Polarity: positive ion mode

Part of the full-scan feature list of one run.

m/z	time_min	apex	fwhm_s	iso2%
303.887	18.83	1.5e1	8	-
100.937	18.83	1.2e1	6	-
263.873	18.84	1.0e1	9	-
143.963	18.86	3.7e1	10	-
201.014	18.86	1.6e1	4	-
408.795	18.86	1.6e1	4	-
144.958	18.86	5.6e0	3	-
130.972	18.87	2.3e1	6	-
102.094	18.87	1.8e1	4	-
114.975	18.87	1.3e1	4	-
107.077	18.87	6.1e0	6	-
158.966	18.89	4.6e1	8	-
107.955	18.91	1.4e1	14	-
145.934	18.92	3.4e1	7	-
128.031	18.92	7.8e0	6	-
116.955	18.93	8.0e0	2	-
142.966	18.94	3.2e1	12	-
160.996	18.94	2.1e1	4	-
201.010	18.95	1.4e1	5	-
100.936	18.97	1.7e1	3	-
158.968	18.98	4.5e1	10	-
107.957	18.98	1.0e1	7	-
195.926	18.99	8.1e0	4	-
119.947	18.99	5.6e0	3	-
193.934	19.00	8.1e0	4	-
178.002	19.01	1.0e1	4	-
114.971	19.01	7.1e0	5	-
145.935	19.02	2.9e1	5	-
142.963	19.02	2.3e1	5	-
130.973	19.02	2.0e1	6	-
185.995	19.02	1.3e1	3	-
182.978	19.03	1.6e1	4	-
117.939	19.03	3.7e1	11	-
101.968	19.03	6.1e0	9	-
149.957	19.04	1.0e1	7	-
247.874	19.04	6.1e0	5	-
146.945	19.05	1.8e1	6	-
154.967	19.05	7.1e0	2	-
163.948	19.06	2.3e1	4	-
107.951	19.06	1.5e1	5	-
115.979	19.09	5.1e0	4	-
186.963	19.10	1.3e1	5	-
193.928	19.10	6.4e0	4	-
126.971	19.10	6.1e0	5	-
177.993	19.10	6.1e0	12	-
142.967	19.11	2.8e1	13	-
155.005	19.14	2.8e1	3	-
102.094	19.14	1.6e1	7	-
139.967	19.14	2.5e1	8	-
135.949	19.15	3.9e1	35	-
100.933	19.15	9.1e0	4	-
107.078	19.16	6.1e0	5	-
155.008	19.17	2.6e1	8	-
143.962	19.18	3.1e1	7	-
117.938	19.20	3.1e1	4	-
100.938	19.21	1.5e1	3	-
107.954	19.21	1.2e1	3	-
112.960	19.22	9.1e0	5	-
195.914	19.23	8.1e0	7	-
408.785	19.25	1.4e1	6	-
117.935	19.27	3.3e1	7	-
107.956	19.27	1.5e1	14	-
101.969	19.27	5.1e0	3	-
139.966	19.28	2.0e1	6	-
118.948	19.29	4.7e1	15	-
142.971	19.29	2.3e1	7	-
263.866	19.30	1.0e1	2	-
140.996	19.30	6.1e0	4	-
158.968	19.32	4.4e1	17	-
159.965	19.33	1.0e1	4	-
143.964	19.35	3.0e1	11	-
160.994	19.36	1.8e1	7	-
146.938	19.36	1.0e1	4	-
139.969	19.38	2.1e1	4	-
201.013	19.39	1.6e1	4	-
100.935	19.40	9.1e0	6	-
241.893	19.42	1.3e1	5	-
408.793	19.44	6.8e0	4	-
